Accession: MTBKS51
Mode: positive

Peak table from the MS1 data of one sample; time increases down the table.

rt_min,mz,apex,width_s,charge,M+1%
15.80,511.396,6.6e1,6,-,-
15.80,621.609,5.6e1,4,-,-
15.80,442.348,3.9e1,5,-,-
15.80,751.523,3.6e1,6,-,-
15.81,537.516,1.2e2,23,-,-
15.81,556.457,1.2e2,15,-,-
15.81,526.535,1.1e2,36,1,45
15.81,553.550,8.5e1,15,-,-
15.81,491.425,7.6e1,11,-,-
15.81,503.418,7.4e1,3,-,-
15.81,712.623,5.1e1,4,-,-
15.81,365.289,4.6e1,5,-,-
15.81,429.313,4.6e1,5,-,-
15.81,703.539,4.5e1,4,-,-
15.81,500.410,3.9e1,3,-,-
15.81,714.573,3.8e1,3,-,-
15.81,788.611,3.4e1,3,-,-
15.82,636.626,1.1e2,5,-,-
15.82,615.512,1.0e2,8,-,-
15.82,521.479,9.4e1,4,-,-
15.82,527.434,9.3e1,6,-,-
15.82,491.432,8.0e1,8,-,-
15.82,391.285,7.4e1,4,-,-
15.82,451.400,6.8e1,4,-,-
15.82,568.475,6.4e1,4,-,-
15.82,747.572,4.6e1,6,-,-
15.82,396.228,4.6e1,8,-,-
15.82,434.374,4.3e1,4,-,-
15.82,392.310,3.9e1,4,-,-
15.82,663.472,3.5e1,5,-,-
15.82,686.194,3.3e1,10,-,-
15.82,570.590,3.2e1,4,-,-
15.82,528.556,3.2e1,10,-,-
15.82,432.362,3.1e1,5,-,-
15.83,466.428,9.6e1,2,-,-
15.83,485.388,9.5e1,3,-,-
15.83,516.445,7.7e1,13,-,-
15.83,599.505,7.1e1,4,-,-
15.83,444.341,4.4e1,7,-,-
15.83,678.688,4.2e1,5,-,-
15.83,406.343,3.4e1,5,-,-
15.84,535.495,1.2e2,25,-,-
15.84,634.620,1.2e2,15,-,-
15.84,568.580,1.0e2,9,-,-
15.84,507.464,9.8e1,22,-,-
15.84,519.459,8.2e1,5,-,-
15.84,554.460,7.6e1,3,-,-
15.84,607.592,7.1e1,7,-,-
15.84,617.572,6.6e1,7,-,-
15.84,284.910,6.2e1,6,-,-
15.84,528.545,5.2e1,5,-,-
15.84,541.432,5.1e1,3,-,-
15.84,412.388,5.0e1,3,-,-
15.84,407.339,4.9e1,5,-,-
15.84,352.311,3.8e1,7,-,-
15.84,413.373,3.8e1,7,-,-
15.84,597.613,3.7e1,5,-,-
15.84,834.619,3.6e1,7,-,-
15.84,643.599,3.1e1,4,-,-
15.85,406.932,1.2e2,7,-,-
15.85,632.609,1.0e2,45,-,-
15.85,366.320,9.6e1,13,-,-
15.85,593.573,8.4e1,17,-,-
15.85,646.622,7.8e1,8,-,-
15.85,411.359,7.6e1,22,-,-
15.85,659.530,7.0e1,3,-,-
15.85,474.391,5.4e1,7,-,-
15.85,367.313,4.6e1,4,-,-
15.86,563.527,1.1e2,15,-,-
15.86,397.215,9.7e1,7,-,-
15.86,533.488,9.6e1,6,-,-
15.86,616.479,9.4e1,4,-,-
15.86,517.448,9.4e1,13,-,-
15.86,544.482,9.0e1,6,-,-
15.86,543.445,8.3e1,2,-,-
15.86,662.657,8.1e1,16,-,-
15.86,422.369,7.8e1,24,-,-
15.86,439.384,7.4e1,6,-,-
15.86,338.340,7.2e1,15,-,-
15.86,380.321,6.8e1,7,-,-
15.86,473.374,6.4e1,6,-,-
15.86,555.564,5.4e1,4,-,-
15.86,525.416,4.8e1,7,-,-
15.86,625.537,4.3e1,8,-,-
15.86,645.631,3.6e1,5,-,-
15.86,486.494,3.2e1,4,-,-
15.86,602.569,1.0e2,6,-,-
15.86,577.539,1.0e2,3,-,-
15.86,509.482,9.8e1,11,-,-
15.86,553.543,8.9e1,4,-,-
15.86,557.474,7.9e1,5,-,-
15.86,484.489,7.5e1,20,-,-
15.87,527.436,8.6e1,10,-,-
15.87,495.466,8.0e1,8,-,-
15.87,243.888,7.9e1,15,-,-
15.87,505.452,7.8e1,9,-,-
15.87,676.677,5.9e1,8,-,-
15.87,682.616,4.4e1,4,-,-
15.87,621.435,4.3e1,5,-,-
15.87,407.928,3.9e1,5,-,-
15.87,351.270,3.8e1,7,-,-
15.87,795.567,3.8e1,4,-,-
15.88,423.353,1.1e2,25,-,-
15.88,558.494,1.0e2,9,-,-
15.88,493.446,8.5e1,9,-,-
15.88,746.570,8.2e1,31,-,-
15.88,437.381,7.8e1,3,-,-
15.88,490.432,7.6e1,10,-,-
15.88,471.368,7.4e1,8,-,-
15.88,502.430,6.6e1,3,-,-
15.88,514.429,5.8e1,11,-,-
15.88,569.466,5.6e1,8,-,-
15.88,790.602,5.6e1,6,-,-
15.88,554.452,5.3e1,5,-,-
15.88,365.289,5.1e1,6,-,-
15.88,426.392,5.0e1,4,-,-
15.88,649.639,4.7e1,4,-,-
15.88,687.556,3.7e1,3,-,-
15.88,406.350,3.6e1,5,-,-
15.89,565.544,1.1e2,17,-,-
15.89,466.420,1.1e2,4,-,-
15.89,335.278,1.0e2,10,-,-
15.89,519.465,1.0e2,5,-,-
15.89,591.558,9.8e1,11,-,-
15.89,525.516,9.7e1,4,-,-
15.89,582.587,9.4e1,5,-,-
15.89,449.380,8.6e1,28,-,-
15.89,463.399,8.0e1,27,-,-
15.89,436.385,7.9e1,7,-,-
15.89,609.612,6.7e1,3,-,-
15.89,433.351,6.3e1,19,-,-
15.89,460.376,4.5e1,9,-,-
15.89,286.905,3.6e1,3,-,-
15.90,396.336,1.2e2,22,-,-
15.90,492.450,9.9e1,31,-,-
15.90,141.986,7.2e1,5,-,-
15.90,660.646,7.1e1,4,-,-
15.90,603.550,7.1e1,5,-,-
15.90,146.982,6.7e1,9,-,-
15.90,541.450,6.5e1,4,-,-
15.90,313.238,5.8e1,9,-,-
15.90,660.497,5.4e1,6,-,-
15.90,469.445,5.3e1,8,-,-
15.90,458.366,4.7e1,6,-,-
15.90,591.415,4.6e1,6,-,-
15.90,341.277,4.0e1,7,-,-
15.91,549.522,9.4e1,4,-,-
15.91,475.391,7.6e1,4,-,-
15.91,476.410,6.4e1,9,-,-
15.91,678.262,4.5e1,12,-,-
15.91,690.677,4.5e1,8,-,-
15.91,651.666,4.4e1,4,-,-
15.91,245.884,3.9e1,14,-,-
15.91,742.644,3.9e1,5,-,-
15.91,335.282,1.1e2,11,-,-
15.91,568.574,1.0e2,3,-,-
15.91,485.380,9.5e1,6,-,-
15.91,700.572,8.4e1,5,-,-
15.91,670.581,8.0e1,9,1,66
15.91,555.575,6.4e1,9,-,-
15.91,419.328,5.2e1,3,-,-
15.91,652.665,5.1e1,4,-,-
15.91,617.590,5.0e1,4,-,-
15.91,456.452,4.1e1,5,-,-
15.91,384.352,4.0e1,5,-,-
15.91,627.562,3.8e1,4,-,-
15.91,525.403,3.6e1,4,-,-
15.92,618.597,1.1e2,17,1,54
15.92,589.542,8.8e1,7,-,-
15.92,408.366,7.0e1,4,-,-
15.92,515.431,6.6e1,6,-,-
15.92,419.335,5.4e1,5,-,-
15.92,355.286,4.5e1,10,-,-
15.92,352.300,4.4e1,5,-,-
15.92,483.380,4.2e1,4,-,-
15.93,495.456,1.0e2,5,-,-
15.93,477.419,7.9e1,3,-,-
15.93,336.298,5.1e1,8,-,-
15.93,745.573,3.8e1,5,-,-
15.93,688.528,3.7e1,5,-,-
15.93,322.293,3.5e1,4,-,-
15.94,512.520,1.1e2,30,-,-
15.94,391.291,8.8e1,6,-,-
15.94,575.424,7.4e1,4,-,-
15.94,664.667,7.0e1,6,-,-
15.94,284.913,6.1e1,20,-,-
15.94,626.556,5.7e1,7,-,-
15.94,730.571,4.8e1,5,-,-
15.94,661.643,4.6e1,12,-,-
15.94,420.350,4.6e1,6,-,-
15.94,652.561,4.2e1,5,-,-
15.94,145.955,3.7e1,9,-,-
15.94,494.811,3.2e1,10,-,-
15.95,401.286,1.1e2,4,1,34
15.95,485.385,1.1e2,9,-,-
15.95,558.496,8.8e1,17,-,-
15.95,543.448,8.1e1,4,-,-
15.95,585.499,7.7e1,4,-,-
15.95,429.327,5.7e1,6,-,-
15.95,470.474,5.6e1,4,-,-
